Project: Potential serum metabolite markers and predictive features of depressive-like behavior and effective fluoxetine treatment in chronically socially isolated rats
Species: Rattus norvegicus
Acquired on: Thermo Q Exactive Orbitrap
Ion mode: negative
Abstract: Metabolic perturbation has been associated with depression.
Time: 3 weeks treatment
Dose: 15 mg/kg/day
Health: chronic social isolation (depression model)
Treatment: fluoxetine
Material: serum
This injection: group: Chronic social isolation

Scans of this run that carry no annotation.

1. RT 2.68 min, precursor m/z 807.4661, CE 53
71.0139=285
80.9073=298
91.9741=275
178.2092=274
324.9400=277
403.3581=627
528.0342=279
579.3890=999
603.4672=330

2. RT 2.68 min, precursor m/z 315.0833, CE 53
62.0741=433
91.9744=999
103.9590=512
212.0512=631
273.7281=531

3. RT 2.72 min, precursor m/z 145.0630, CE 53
50.8631=471
53.9673=451
61.1253=455
80.5194=600
83.8498=494
102.0574=999
103.2777=486
105.1541=711
132.8802=652

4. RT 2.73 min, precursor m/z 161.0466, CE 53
72.0620=398
78.0628=411
87.0093=999
89.9791=432
117.0807=417

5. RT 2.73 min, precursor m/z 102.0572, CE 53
56.1433=149
59.2182=172
73.0297=608
91.9735=246
95.8159=170
102.0572=999

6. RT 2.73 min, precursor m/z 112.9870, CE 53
52.1150=203
52.5596=185
68.9957=999
79.6730=203
91.9733=917
110.5688=245

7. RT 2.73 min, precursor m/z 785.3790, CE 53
60.9426=241
71.0993=298
79.9576=586
91.9766=755
125.0257=999
204.9817=473
343.0809=294
414.8124=281
687.3077=320
706.2499=340

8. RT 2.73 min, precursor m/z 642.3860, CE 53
61.9882=999
67.0253=116
91.9761=356
115.9160=119
170.1242=115
205.7699=122
234.9077=127
296.0683=108
524.0859=129
580.3944=188

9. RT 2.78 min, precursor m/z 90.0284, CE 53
51.2502=19
52.1941=30
52.4015=28
61.5134=22
71.4247=22
72.0174=32
90.0285=999

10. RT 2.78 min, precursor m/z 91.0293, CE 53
57.3283=126
60.0185=127
91.0294=999

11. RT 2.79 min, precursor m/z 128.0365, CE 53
55.1437=33
59.4435=39
61.6054=36
75.8764=51
128.0368=999

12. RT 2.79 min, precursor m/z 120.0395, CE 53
72.9932=311
73.9967=343
75.0089=400
76.0123=360
89.1079=121
91.9759=302
120.0397=999

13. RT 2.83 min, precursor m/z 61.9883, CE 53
61.9882=999

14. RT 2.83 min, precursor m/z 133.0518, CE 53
57.0345=189
59.9211=93
69.0347=150
71.0139=200
72.9931=300
75.0089=226
87.0454=119
133.0518=999

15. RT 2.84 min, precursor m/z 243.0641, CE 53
93.0353=81
96.9611=26
117.0361=26
119.0515=999
163.0412=264

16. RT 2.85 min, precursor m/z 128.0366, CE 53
50.0248=366
66.0973=441
84.9435=558
86.0252=999

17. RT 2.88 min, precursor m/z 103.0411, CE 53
57.0343=907
59.0136=519
73.0296=260
91.9754=186
103.0411=999

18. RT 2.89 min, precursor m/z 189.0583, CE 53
50.8504=259
61.5964=361
70.3915=391
115.9220=999
121.7341=347

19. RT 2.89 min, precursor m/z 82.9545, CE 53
50.9640=6
66.9593=139
82.9546=999

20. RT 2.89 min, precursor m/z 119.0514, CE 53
57.0343=25
72.9933=999
73.0297=98
75.0090=695

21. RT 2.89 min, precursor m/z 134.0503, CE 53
67.0987=91
67.7175=82
79.7450=91
86.7003=98
94.4702=87
134.0502=999

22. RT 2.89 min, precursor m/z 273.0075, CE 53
57.9745=69
79.9578=75
84.8928=66
133.0308=463
134.0389=999
136.0433=82
149.0620=280
172.1216=79
178.0281=680
180.0328=167
193.0513=854
195.0564=208

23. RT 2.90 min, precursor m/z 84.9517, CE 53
56.1733=12
58.7968=10
61.3238=11
68.9563=149
82.4933=12
84.9517=999

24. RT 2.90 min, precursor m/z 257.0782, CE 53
117.7726=134
119.0026=122
126.4739=144
128.0364=999
146.2133=158

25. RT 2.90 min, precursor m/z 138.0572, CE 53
50.1119=111
92.0511=204
108.0468=494
118.4600=125
138.0575=999

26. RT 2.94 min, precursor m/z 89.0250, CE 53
71.0139=27
87.0093=23
89.0251=999

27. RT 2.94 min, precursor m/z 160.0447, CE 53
58.0296=74
68.0789=45
91.9742=63
112.8545=60
116.0519=80
160.0415=999

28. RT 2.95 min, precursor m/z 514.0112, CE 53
108.0443=228
134.0386=639
160.0420=647
193.0512=999
259.9393=264
273.0074=526
474.4168=257

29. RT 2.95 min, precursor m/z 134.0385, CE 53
54.2976=826
63.6466=823
65.8683=818
87.5206=907
104.6938=999

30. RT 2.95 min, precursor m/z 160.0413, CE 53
53.4619=42
56.1325=45
58.0297=47
59.0033=45
63.5369=41
64.5239=53
124.7781=62
160.0415=999

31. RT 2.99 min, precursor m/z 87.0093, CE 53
50.5340=95
50.8052=112
53.9897=113
61.0987=118
63.2083=115
66.4366=132
87.0093=999

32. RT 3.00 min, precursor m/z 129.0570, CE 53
50.9206=650
82.9125=800
91.9725=999

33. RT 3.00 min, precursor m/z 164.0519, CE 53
66.0097=677
83.0230=470
91.8874=560
120.0551=999

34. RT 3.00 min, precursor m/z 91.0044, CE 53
91.0290=999

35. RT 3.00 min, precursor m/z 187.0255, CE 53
91.9773=195
99.0461=492
115.0219=999
125.0256=447
136.0666=160
187.0266=349

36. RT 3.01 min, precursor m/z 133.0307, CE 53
57.0343=126
71.0141=198
72.9933=329
91.9758=261
111.9656=145
127.0664=157
133.0311=999

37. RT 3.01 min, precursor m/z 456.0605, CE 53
67.0023=469
91.9732=999
91.9782=541
98.9927=505
193.0517=742
273.0080=554

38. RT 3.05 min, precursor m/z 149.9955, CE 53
67.9940=420
106.0061=476
126.9969=392
149.9948=999

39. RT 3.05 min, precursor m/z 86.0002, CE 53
50.2518=194
60.3722=233
86.0001=999

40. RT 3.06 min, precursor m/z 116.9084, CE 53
55.0187=138
71.0501=90
73.0296=999
99.9266=261
